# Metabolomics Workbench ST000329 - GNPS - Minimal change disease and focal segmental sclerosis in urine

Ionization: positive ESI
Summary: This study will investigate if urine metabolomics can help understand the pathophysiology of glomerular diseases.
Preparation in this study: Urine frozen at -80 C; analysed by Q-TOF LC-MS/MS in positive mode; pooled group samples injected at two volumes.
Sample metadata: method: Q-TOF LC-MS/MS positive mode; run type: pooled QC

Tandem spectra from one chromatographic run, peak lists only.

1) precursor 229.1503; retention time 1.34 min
strong (>30%): 70.0674 142.0830
medium (5-30%): 43.0268 58.0681 68.0662 86.0576 86.1173 86.9532 114.0615 142.1361 160.9952 175.0308
weak (<5%): 102.0319 157.1335

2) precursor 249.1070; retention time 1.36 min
strong (>30%): 136.0475
medium (5-30%): 105.0306 110.8854 117.9693 123.0916 200.1653 203.8802 215.8805 222.2556 223.7731

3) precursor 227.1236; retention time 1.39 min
strong (>30%): 114.0658
medium (5-30%): 44.0509 53.0394 84.9600 85.9740 106.0760 114.1329 114.1553 114.8643 136.9850 157.7986 162.1065 182.9508 212.0311 219.1153

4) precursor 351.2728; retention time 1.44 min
strong (>30%): 83.0208 351.2725
medium (5-30%): 83.0645 84.9603 107.9714 116.0376 122.1298 180.0934 187.1691 248.2294 248.2626 249.1734 249.9686 283.2684 291.2356 293.6879 324.7175

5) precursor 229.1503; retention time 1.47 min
strong (>30%): 70.0648 81.0686
medium (5-30%): 76.0714 114.0892 114.1207 124.0771 124.1110 142.0821 229.1495
weak (<5%): 81.1078 102.9862 174.9651

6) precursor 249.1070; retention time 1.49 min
strong (>30%): 136.0477
medium (5-30%): 44.0729 95.0831 99.8637 110.9883 111.9834 118.0810 153.1834 191.1595 232.1349

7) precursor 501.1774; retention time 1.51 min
strong (>30%): 501.1750
medium (5-30%): 147.1076 147.1266 148.9998 177.1176
weak (<5%): 51.9017 99.0720 114.0838 309.2676 353.1955 387.0318 392.9760 437.8771 475.7130

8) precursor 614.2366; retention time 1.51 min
strong (>30%): 136.0463 501.1725
medium (5-30%): 90.9732 501.2485 502.1701 504.3841

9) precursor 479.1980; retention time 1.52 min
strong (>30%): 83.0502 117.0070 127.0109 195.0392
medium (5-30%): 147.0153 159.0166 161.0326 179.0498 195.0922 209.0525 233.1507 252.9744 273.0281 317.1644 324.7426 353.1849 439.1228
weak (<5%): 43.9393

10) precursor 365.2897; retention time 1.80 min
strong (>30%): 69.0440 222.1019 305.2486 365.2902
medium (5-30%): 67.9588 69.0646 93.1024 161.0092 171.0823 240.2665 287.2453 305.0267 310.8132

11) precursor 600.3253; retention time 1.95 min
strong (>30%): 104.1064 473.2554 532.3319
medium (5-30%): 71.0909 78.9928 113.1290 113.1533 133.0876 135.0959 406.8522 451.2180 451.2777 461.2413 473.4699 474.1606 474.2751 533.3250
weak (<5%): 162.8153

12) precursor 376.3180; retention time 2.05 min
strong (>30%): 376.3135
medium (5-30%): 86.8658 86.9536 92.0091 124.0030 141.1368 186.0951 200.1296 218.1211 218.2421 228.8554 270.3008 343.7877

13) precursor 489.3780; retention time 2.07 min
strong (>30%): 136.0480 376.3175
medium (5-30%): 80.0573 247.1432 252.1251 359.1217 377.3306 377.7393 380.4090 474.1478
weak (<5%): 111.0423 133.8639 232.9741 377.3976 378.4351 394.6537

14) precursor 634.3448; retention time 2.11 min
strong (>30%): 136.0450
medium (5-30%): 104.0610 116.1237 136.0853 136.1253 221.8448 231.7669 270.7351 278.2439 307.8123 326.3136 403.1436 430.8257 478.3325 487.9431 521.2903 521.3469 595.7968

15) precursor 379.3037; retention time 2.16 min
strong (>30%): 137.0979 379.3021
medium (5-30%): 75.0482 83.0251 199.0859 214.9686 219.7784 220.8789 232.0815 242.2085 256.1165 264.0764 273.2264 296.9943 298.2826

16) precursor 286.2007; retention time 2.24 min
strong (>30%): 85.0259
medium (5-30%): 55.0487 58.0758 70.0704 100.0803 105.0638 163.1225 165.0792 192.1210 205.8053 246.9565 259.3089 267.8130

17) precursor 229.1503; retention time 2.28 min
strong (>30%): 58.0707 68.0545 70.0661 106.0594
medium (5-30%): 60.0758 70.0830 96.0783 98.0627 98.1363 138.0024 142.0922 202.2342 223.1386

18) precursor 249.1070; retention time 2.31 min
strong (>30%): 136.0460
medium (5-30%): 77.9775 89.0437 136.0959 143.9171 144.9921 170.8718 188.1214 190.1040 230.9015

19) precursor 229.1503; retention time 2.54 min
strong (>30%): 70.0637
medium (5-30%): 96.0768 98.1043 142.0907
weak (<5%): 93.8924 170.1962 184.1241 205.9439

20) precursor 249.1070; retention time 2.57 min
strong (>30%): 136.0434
medium (5-30%): 59.0510 89.8994 136.1150 172.9961 237.2653 243.0252

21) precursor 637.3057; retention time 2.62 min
strong (>30%): 525.1780 581.2430 637.3015
medium (5-30%): 337.0225 393.0809 469.1107 582.2418

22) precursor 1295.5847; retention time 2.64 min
strong (>30%): 659.2872 977.4360
medium (5-30%): 660.2929 977.9142

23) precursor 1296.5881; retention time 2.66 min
strong (>30%): 659.2852 660.2902 977.9286
medium (5-30%): 977.4427 978.4344
weak (<5%): 978.9440

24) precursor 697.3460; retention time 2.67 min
strong (>30%): 581.2405 637.3035
medium (5-30%): 59.0609 60.0830 525.1799 638.3077

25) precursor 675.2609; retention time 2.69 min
strong (>30%): 267.1179 323.1875 415.1659 675.2573
medium (5-30%): 133.0803 219.1669 221.1342 324.1899 433.1894 434.1858 459.7006 471.2324 472.2446 489.2318 490.2566 527.2905 527.3417 528.3036

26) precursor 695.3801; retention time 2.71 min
strong (>30%): 59.0603
medium (5-30%): 307.2639 309.2745
weak (<5%): 152.1427 162.9397 308.2669

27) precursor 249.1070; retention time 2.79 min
strong (>30%): 136.0465
medium (5-30%): 47.0423 94.9925 135.9583 136.1124 227.7788

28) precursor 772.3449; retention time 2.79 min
strong (>30%): 136.0462 659.2805
medium (5-30%): 151.9486 185.1088 187.0956 322.1985 360.0143 436.8016 623.7606 660.8495
weak (<5%): 135.0821 333.3132 360.0583 584.2994 744.5533

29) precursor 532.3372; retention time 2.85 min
strong (>30%): 136.0475
medium (5-30%): 104.1071 209.1225 270.0285 419.2699 419.3466 473.2751 515.3586
weak (<5%): 114.0964 136.9047 512.8566

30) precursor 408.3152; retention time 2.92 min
strong (>30%): 81.0189 94.0281 150.0879
medium (5-30%): 108.0461 109.0500 122.0557 136.9516 137.0856 151.0937 164.1056 178.1092 192.1344 206.1162 206.1502 250.1743 266.1714
weak (<5%): 94.0748 136.0751
